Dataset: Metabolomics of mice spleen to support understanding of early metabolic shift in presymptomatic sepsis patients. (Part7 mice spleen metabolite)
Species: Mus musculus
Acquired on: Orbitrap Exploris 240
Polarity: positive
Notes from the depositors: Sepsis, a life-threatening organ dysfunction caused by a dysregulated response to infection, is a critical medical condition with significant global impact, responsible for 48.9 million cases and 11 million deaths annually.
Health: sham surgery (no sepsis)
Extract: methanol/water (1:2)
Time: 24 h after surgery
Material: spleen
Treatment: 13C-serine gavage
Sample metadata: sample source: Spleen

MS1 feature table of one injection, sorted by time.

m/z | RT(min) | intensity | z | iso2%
297.144 | 6.28 | 4.0e5 | - | -
470.782 | 6.28 | 3.9e5 | - | -
566.076 | 6.28 | 3.8e5 | - | -
566.328 | 6.28 | 2.8e5 | - | -
565.824 | 6.28 | 2.4e5 | - | -
675.734 | 6.28 | 2.2e5 | - | -
754.767 | 6.28 | 2.0e5 | - | -
508.272 | 6.28 | 1.7e5 | - | -
281.113 | 6.29 | 1.7e6 | - | -
757.419 | 6.29 | 1.6e6 | 3 | -
438.714 | 6.29 | 1.2e6 | - | -
520.252 | 6.29 | 9.7e5 | 3 | -
263.139 | 6.29 | 7.6e5 | - | -
779.874 | 6.29 | 5.9e5 | 2 | -
573.817 | 6.29 | 5.1e5 | - | -
555.314 | 6.29 | 4.9e5 | - | -
70.257 | 6.29 | 3.9e5 | - | -
891.312 | 6.29 | 1.8e5 | - | -
761.364 | 6.30 | 1.6e6 | 2 | -
507.912 | 6.30 | 1.4e6 | 3 | -
577.291 | 6.30 | 1.4e6 | 2 | -
518.557 | 6.30 | 1.2e6 | 3 | -
275.160 | 6.30 | 8.9e5 | - | -
643.301 | 6.30 | 6.4e5 | 2 | -
496.573 | 6.30 | 5.3e5 | - | -
561.319 | 6.30 | 4.7e5 | - | -
659.269 | 6.30 | 4.3e5 | - | -
744.355 | 6.30 | 4.2e5 | 2 | -
315.132 | 6.30 | 3.9e5 | - | -
88.968 | 6.30 | 1.5e5 | - | -
777.333 | 6.31 | 8.6e5 | 2 | -
441.788 | 6.31 | 8.2e5 | 2 | -
358.207 | 6.31 | 6.3e5 | - | -
538.936 | 6.31 | 5.7e5 | - | -
346.713 | 6.31 | 4.7e5 | - | -
330.212 | 6.31 | 2.3e5 | - | -
638.358 | 6.31 | 1.5e5 | - | -
477.251 | 6.32 | 1.7e6 | 2 | -
330.142 | 6.32 | 1.2e6 | - | -
213.160 | 6.32 | 1.1e6 | - | -
324.189 | 6.32 | 9.7e5 | - | -
658.690 | 6.32 | 9.5e5 | 3 | -
924.879 | 6.32 | 7.4e5 | - | -
924.678 | 6.32 | 7.0e5 | - | -
132.102 | 6.32 | 6.3e5 | - | -
745.415 | 6.32 | 5.4e5 | - | -
269.126 | 6.32 | 4.7e5 | - | -
770.734 | 6.32 | 4.7e5 | - | -
924.478 | 6.32 | 4.1e5 | - | -
743.791 | 6.32 | 4.0e5 | 3 | -
925.080 | 6.32 | 3.7e5 | - | -
227.175 | 6.32 | 3.6e5 | - | -
346.210 | 6.32 | 3.4e5 | - | -
322.174 | 6.33 | 1.7e6 | 1 | -
665.109 | 6.33 | 1.6e6 | 2 | -
381.729 | 6.33 | 1.4e6 | 2 | -
267.134 | 6.33 | 1.4e6 | - | -
527.892 | 6.33 | 1.3e6 | - | -
664.858 | 6.33 | 1.2e6 | 2 | -
673.093 | 6.33 | 1.1e6 | 2 | -
908.978 | 6.33 | 1.1e6 | 2 | -
743.910 | 6.33 | 9.3e5 | 2 | -
528.093 | 6.33 | 9.1e5 | - | -
295.165 | 6.33 | 7.1e5 | - | -
727.385 | 6.33 | 7.1e5 | - | -
727.585 | 6.33 | 6.9e5 | - | -
908.728 | 6.33 | 6.9e5 | 2 | -
528.292 | 6.33 | 6.9e5 | - | -
886.477 | 6.33 | 6.7e5 | - | -
727.788 | 6.33 | 5.0e5 | - | -
896.787 | 6.33 | 4.8e5 | - | -
912.483 | 6.33 | 4.5e5 | - | -
390.211 | 6.33 | 4.5e5 | - | -
467.225 | 6.33 | 4.2e5 | - | -
492.298 | 6.33 | 4.2e5 | - | -
912.733 | 6.33 | 4.1e5 | - | -
897.121 | 6.33 | 3.9e5 | - | -
727.985 | 6.33 | 3.5e5 | - | -
183.102 | 6.33 | 3.4e5 | - | -
672.592 | 6.33 | 3.3e5 | - | -
730.187 | 6.33 | 2.8e5 | - | -
496.610 | 6.33 | 2.8e5 | - | -
528.494 | 6.33 | 2.7e5 | - | -
770.566 | 6.33 | 2.6e5 | - | -
460.313 | 6.33 | 2.6e5 | - | -
338.148 | 6.33 | 2.0e5 | - | -
187.108 | 6.33 | 1.5e5 | - | -
729.350 | 6.34 | 1.7e6 | 2 | -
665.321 | 6.34 | 1.7e6 | 2 | -
486.569 | 6.34 | 1.5e6 | 3 | -
259.105 | 6.34 | 1.4e6 | - | -
584.299 | 6.34 | 1.2e6 | 2 | -
672.842 | 6.34 | 1.0e6 | 2 | -
527.692 | 6.34 | 9.1e5 | - | -
836.415 | 6.34 | 8.5e5 | 2 | -
269.095 | 6.34 | 7.9e5 | - | -
781.770 | 6.34 | 7.3e5 | 3 | -
353.722 | 6.34 | 7.1e5 | - | -
598.320 | 6.34 | 4.7e5 | - | -
678.589 | 6.34 | 4.4e5 | - | -
